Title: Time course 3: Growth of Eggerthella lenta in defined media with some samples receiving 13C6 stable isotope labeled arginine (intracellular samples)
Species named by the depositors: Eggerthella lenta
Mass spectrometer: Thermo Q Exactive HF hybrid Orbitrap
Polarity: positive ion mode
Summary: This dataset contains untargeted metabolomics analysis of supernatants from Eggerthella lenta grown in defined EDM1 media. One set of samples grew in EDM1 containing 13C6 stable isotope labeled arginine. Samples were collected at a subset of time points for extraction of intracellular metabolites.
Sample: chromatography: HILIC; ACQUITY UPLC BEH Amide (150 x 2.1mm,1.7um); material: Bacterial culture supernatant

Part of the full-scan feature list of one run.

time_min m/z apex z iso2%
5.80 117.1023 1.1e5 - -
5.80 228.2325 5.1e4 - -
5.80 142.9914 2.2e4 - -
5.81 198.1739 5.6e4 - -
5.81 134.1061 2.4e4 - -
5.81 145.1335 2.3e4 - -
5.82 584.3576 5.3e4 - -
5.82 214.1308 5.1e4 - -
5.82 196.2183 5.0e4 - -
5.82 225.2038 3.4e4 - -
5.82 156.1133 3.3e4 - -
5.82 170.0928 2.3e4 - -
5.83 70.0652 2.2e5 - -
5.83 100.1122 1.6e5 - -
5.83 197.1679 1.0e5 - -
5.83 215.1089 5.3e4 - -
5.83 198.1340 3.7e4 - -
5.83 200.1848 3.3e4 - -
5.83 82.9450 3.0e4 - -
5.85 198.1991 3.8e4 - -
5.85 193.1427 3.1e4 - -
5.85 160.0311 2.8e4 - -
5.86 132.1045 5.8e4 - -
5.86 72.0820 2.8e4 - -
5.86 338.3421 2.2e4 - -
5.87 139.0503 8.2e4 - -
5.87 196.1186 7.1e4 - -
5.87 337.1429 4.7e4 - -
5.87 92.0370 2.0e5 - -
5.87 73.0649 1.4e5 - -
5.87 164.1072 2.5e4 - -
5.87 118.0500 2.4e4 - -
5.88 606.3699 3.0e4 - -
5.89 231.1030 6.4e4 - -
5.89 154.0446 4.1e4 - -
5.89 215.0774 3.9e4 - -
5.89 203.1254 2.7e4 - -
5.91 129.1023 1.0e5 - -
5.91 196.1559 9.3e4 - -
5.91 214.1204 9.3e4 - -
5.91 214.0487 6.2e4 - -
5.91 294.1735 5.6e4 - -
5.91 371.3161 4.2e4 - -
5.91 141.9836 4.0e4 - -
5.91 146.0601 2.8e4 - -
5.91 153.0660 2.7e4 - -
5.91 584.8599 2.6e4 - -
5.91 213.1606 2.5e4 - -
5.92 213.2080 8.1e4 - -
5.92 214.0569 7.3e4 - -
5.92 222.1847 3.1e4 - -
5.93 214.0528 7.5e4 - -
5.94 100.1122 1.7e5 - -
5.94 217.0824 3.2e4 - -
5.94 198.2365 3.1e4 - -
5.94 195.1857 2.9e4 - -
5.94 200.9723 2.8e4 - -
5.94 183.1499 2.7e4 - -
5.94 195.4003 2.6e4 - -
5.94 144.0810 2.2e4 - -
5.95 197.1680 8.5e4 - -
5.95 106.0500 7.3e4 - -
5.95 77.0373 7.1e4 - -
5.95 196.2210 7.0e4 - -
5.95 562.3441 5.2e4 - -
5.95 145.1701 4.8e4 - -
5.95 196.1893 4.5e4 - -
5.95 194.1387 4.2e4 - -
5.95 171.1129 3.5e4 - -
5.95 196.1471 3.4e4 - -
5.96 88.0758 2.7e5 - -
5.96 92.0370 2.3e5 - -
5.96 240.2067 8.1e4 - -
5.96 223.0544 3.8e4 - -
5.96 210.1849 3.6e4 - -
5.96 72.0822 2.9e4 - -
5.96 225.2049 2.8e4 - -
5.96 169.0972 2.2e4 - -
5.96 171.9596 2.2e4 - -
5.97 313.8821 3.2e4 - -
5.97 156.1133 3.0e4 - -
5.98 119.0856 7.0e4 - -
5.98 106.0499 4.9e4 - -
5.98 140.1072 3.4e4 - -
5.98 76.0759 2.6e4 - -
5.99 215.1049 1.1e5 - -
5.99 324.1842 3.9e4 - -
5.99 288.1964 3.0e4 - -
5.99 198.1236 2.5e4 - -
6.00 214.2041 5.6e4 - -
6.00 213.8667 3.3e4 - -
6.01 73.0889 3.1e4 - -
6.01 183.9890 2.5e4 - -
6.03 214.1486 2.7e5 1 -
6.03 214.0284 1.7e5 - -
6.03 214.0416 7.0e4 - -
6.03 153.1024 2.7e4 - -
6.04 219.0480 5.7e4 - -
6.04 214.2101 3.7e4 - -
6.04 140.0821 3.0e4 - -
6.04 225.2050 2.8e4 - -
6.04 179.1436 2.5e4 - -
6.04 182.1295 2.3e4 - -
6.05 60.0640 2.6e5 - -
6.05 197.1679 9.9e4 - -
6.05 196.1195 6.5e4 - -
6.05 214.3121 3.7e4 - -
6.05 179.0643 3.4e4 - -
6.05 128.9508 3.0e4 - -
6.05 157.0195 2.9e4 - -
6.05 536.1663 2.3e4 - -
6.05 124.0395 2.2e4 - -
6.06 265.1775 1.0e5 - -
6.06 107.0704 9.4e4 - -
6.06 152.0475 9.2e4 - -
6.06 74.0991 5.4e4 - -
6.06 215.0352 3.9e4 - -
6.06 254.9492 3.6e4 - -
6.06 167.1543 2.9e4 - -
6.06 73.0889 2.8e4 - -
6.07 258.1269 9.2e4 - -
6.07 132.1045 5.7e4 - -
6.07 208.1698 3.9e4 - -
6.07 160.0311 3.6e4 - -
6.07 394.3528 3.2e4 - -
6.07 196.9442 2.8e4 - -
6.08 123.9408 3.8e4 - -
6.08 159.0266 3.7e4 - -
6.08 88.0216 2.9e4 - -
6.08 300.2024 2.9e4 - -
6.08 210.1847 2.8e4 - -
6.10 214.1323 5.5e4 - -
6.10 215.1570 2.8e4 - -
6.11 70.0653 2.2e5 - -
6.11 231.1303 6.0e4 - -
6.11 196.1530 5.8e4 - -
6.11 310.1685 3.1e4 - -
6.12 106.0499 5.9e4 - -
6.12 162.9072 4.0e4 - -
6.12 214.2139 2.9e4 - -
6.12 132.1214 2.4e4 - -
6.13 107.9669 1.3e5 - -
6.13 254.2234 5.1e4 - -
6.13 73.0890 3.4e4 - -
6.13 104.1071 2.5e4 - -
6.13 195.1232 4.1e4 - -
6.13 161.0263 2.8e4 - -
6.13 182.1537 2.5e4 - -
6.16 60.0576 1.0e5 - -
6.16 140.0899 8.1e4 - -
6.17 214.0351 2.1e5 - -
6.17 196.2187 6.3e4 - -
6.17 96.9219 3.2e4 - -
6.18 88.0758 2.4e5 - -
6.18 102.1279 1.3e5 - -
6.18 214.1263 8.5e4 - -
6.18 119.0856 6.5e4 - -
6.18 106.0500 5.5e4 - -
6.18 159.0266 4.8e4 - -
6.18 214.2106 4.8e4 - -
6.18 119.0714 2.5e4 - -
6.18 438.3792 2.2e4 - -
6.19 214.1225 8.1e4 - -
6.19 214.0544 7.7e4 - -
6.19 214.1407 5.2e4 - -
6.19 218.0844 3.3e4 - -
6.19 227.2196 3.3e4 - -
6.19 101.0715 2.5e4 - -
6.20 196.9483 2.6e4 - -
6.20 180.1501 2.3e4 - -
6.21 195.1233 6.3e4 - -
6.21 254.2236 3.9e4 - -
6.21 294.1735 2.8e4 - -
6.21 69.0449 2.4e4 - -
6.21 144.0810 2.3e4 - -
6.21 155.0817 2.3e4 - -
6.22 105.0448 1.6e5 - -
6.22 214.1190 9.9e4 - -
6.22 196.1202 6.4e4 - -
6.22 196.1522 6.0e4 - -
6.22 198.2002 3.0e4 - -
6.22 217.0825 2.9e4 - -
6.23 196.1782 2.3e5 - -
6.23 196.1804 2.2e5 - -
6.23 214.1122 2.2e5 - -
6.23 213.9737 4.5e4 - -
6.23 118.0702 3.7e4 - -
6.23 310.1686 3.6e4 - -
6.23 125.9864 3.5e4 - -
6.23 167.1543 3.0e4 - -
6.24 197.1679 8.5e4 - -
6.24 220.1703 4.0e4 - -
6.26 103.0866 3.5e4 - -
6.26 81.0336 2.1e4 - -
6.27 225.2043 3.5e4 - -
6.27 462.1471 3.5e4 - -
6.27 188.1290 3.4e4 - -
6.27 157.0837 3.4e4 - -
6.27 214.0111 2.8e4 - -
6.27 144.1384 2.4e4 - -
